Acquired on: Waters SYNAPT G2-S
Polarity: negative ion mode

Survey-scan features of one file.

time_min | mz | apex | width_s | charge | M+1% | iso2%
5.56 | 243.123 | 6.6e2 | 9 | - | - | -
5.56 | 273.171 | 4.7e2 | 9 | - | - | -
5.56 | 388.168 | 3.8e2 | 4 | - | - | -
5.56 | 336.020 | 3.5e2 | 7 | - | - | -
5.56 | 219.845 | 3.4e2 | 15 | - | - | -
5.56 | 281.103 | 3.1e2 | 7 | - | - | -
5.56 | 251.128 | 2.4e2 | 6 | - | - | -
5.58 | 405.176 | 2.4e2 | 7 | - | - | -
5.58 | 199.133 | 2.3e2 | 13 | - | - | -
5.58 | 204.980 | 2.2e2 | 6 | - | - | -
5.59 | 242.139 | 2.3e3 | 5 | 1 | 10 | -
5.59 | 214.144 | 9.8e2 | 4 | - | - | -
5.59 | 116.035 | 9.1e2 | 4 | - | - | -
5.59 | 349.085 | 5.2e2 | 6 | - | - | -
5.59 | 260.871 | 5.2e2 | 13 | - | - | -
5.59 | 372.146 | 2.9e2 | 8 | - | - | -
5.59 | 259.097 | 2.7e2 | 5 | - | - | -
5.61 | 459.090 | 1.2e3 | 5 | - | - | -
5.61 | 395.168 | 7.0e2 | 5 | - | - | -
5.61 | 362.088 | 5.7e2 | 4 | - | - | -
5.61 | 338.041 | 3.8e2 | 16 | - | - | -
5.61 | 371.207 | 3.5e2 | 11 | - | - | -
5.61 | 201.003 | 3.2e2 | 13 | - | - | -
5.61 | 231.032 | 2.9e2 | 16 | - | - | -
5.61 | 146.962 | 2.7e2 | 7 | - | - | -
5.61 | 345.153 | 2.7e2 | 6 | - | - | -
5.61 | 339.018 | 2.2e2 | 7 | - | - | -
5.63 | 413.178 | 8.6e2 | 4 | - | - | -
5.63 | 229.017 | 7.3e2 | 20 | - | - | -
5.63 | 397.145 | 4.7e2 | 5 | - | - | -
5.63 | 527.043 | 4.2e2 | 9 | - | - | -
5.63 | 315.036 | 3.0e2 | 4 | - | - | -
5.63 | 194.905 | 2.7e2 | 29 | - | - | -
5.63 | 268.157 | 2.5e2 | 9 | - | - | -
5.63 | 239.902 | 2.4e2 | 7 | - | - | -
5.63 | 221.843 | 2.4e2 | 21 | - | - | -
5.64 | 267.065 | 1.5e3 | 4 | - | - | -
5.64 | 175.024 | 1.1e3 | 7 | - | - | -
5.64 | 563.043 | 8.4e2 | 4 | - | - | -
5.64 | 511.082 | 8.0e2 | 4 | - | - | -
5.64 | 541.062 | 7.6e2 | 4 | - | - | -
5.64 | 252.042 | 6.9e2 | 6 | - | - | -
5.64 | 335.024 | 6.6e2 | 8 | - | - | -
5.64 | 364.996 | 3.9e2 | 17 | - | - | -
5.64 | 362.162 | 3.5e2 | 13 | - | - | -
5.64 | 485.073 | 2.9e2 | 8 | - | - | -
5.64 | 177.903 | 2.3e2 | 27 | - | - | -
5.66 | 245.138 | 1.2e3 | 14 | - | - | -
5.66 | 287.106 | 8.1e2 | 13 | - | - | -
5.66 | 373.184 | 5.1e2 | 7 | - | - | -
5.66 | 254.139 | 5.1e2 | 8 | - | - | -
5.66 | 299.185 | 3.4e2 | 18 | - | - | -
5.66 | 433.109 | 3.4e2 | 4 | - | - | -
5.66 | 395.077 | 2.3e2 | 10 | - | - | -
5.68 | 525.030 | 2.1e3 | 40 | 1 | 27 | -
5.68 | 318.061 | 1.9e3 | 5 | - | - | -
5.68 | 200.986 | 7.4e2 | 24 | - | - | -
5.68 | 415.187 | 6.6e2 | 12 | - | - | -
5.68 | 298.038 | 6.1e2 | 7 | - | - | -
5.68 | 384.170 | 4.6e2 | 9 | - | - | -
5.68 | 441.113 | 2.4e2 | 5 | - | - | -
5.71 | 221.079 | 2.3e3 | 5 | - | - | -
5.71 | 373.127 | 1.8e3 | 5 | - | - | -
5.71 | 266.101 | 1.1e3 | 8 | - | - | -
5.71 | 507.149 | 1.0e3 | 6 | - | - | -
5.71 | 471.087 | 8.6e2 | 4 | - | - | -
5.71 | 328.070 | 4.6e2 | 7 | - | - | -
5.71 | 451.154 | 3.3e2 | 14 | - | - | -
5.71 | 297.135 | 3.0e2 | 11 | - | - | -
5.72 | 285.133 | 2.9e3 | 6 | - | - | -
5.72 | 463.122 | 2.4e3 | 3 | - | - | -
5.72 | 251.139 | 1.9e3 | 5 | - | - | -
5.72 | 335.012 | 1.9e3 | 16 | - | - | -
5.72 | 241.144 | 1.2e3 | 7 | - | - | -
5.72 | 543.040 | 6.4e2 | 23 | - | - | -
5.72 | 371.078 | 6.1e2 | 5 | - | - | -
5.72 | 469.113 | 6.0e2 | 7 | - | - | -
5.72 | 297.169 | 5.8e2 | 8 | - | - | -
5.72 | 307.116 | 4.7e2 | 3 | - | - | -
5.72 | 376.141 | 4.0e2 | 9 | - | - | -
5.72 | 255.056 | 3.3e2 | 10 | - | - | -
5.72 | 485.104 | 2.8e2 | 8 | - | - | -
5.72 | 185.118 | 2.4e2 | 7 | - | - | -
5.74 | 119.050 | 1.1e3 | 16 | - | - | -
5.74 | 281.138 | 9.9e2 | 16 | - | - | -
5.74 | 349.200 | 8.4e2 | 5 | - | - | -
5.74 | 251.127 | 5.4e2 | 4 | - | - | -
5.74 | 191.019 | 4.3e2 | 26 | - | - | -
5.74 | 266.138 | 4.3e2 | 6 | - | - | -
5.74 | 395.025 | 4.0e2 | 21 | - | - | -
5.74 | 441.209 | 3.7e2 | 4 | - | - | -
5.74 | 381.028 | 3.2e2 | 19 | - | - | -
5.74 | 411.975 | 3.0e2 | 15 | - | - | -
5.74 | 621.102 | 2.9e2 | 21 | - | - | -
5.74 | 405.172 | 2.5e2 | 17 | - | - | -
5.76 | 557.128 | 1.8e3 | 23 | 1 | 30 | -
5.76 | 371.133 | 1.7e3 | 4 | 1 | 21 | -
5.76 | 421.205 | 1.3e3 | 4 | - | - | -
5.76 | 269.138 | 9.3e2 | 5 | - | - | -
5.76 | 222.077 | 8.7e2 | 3 | - | - | -
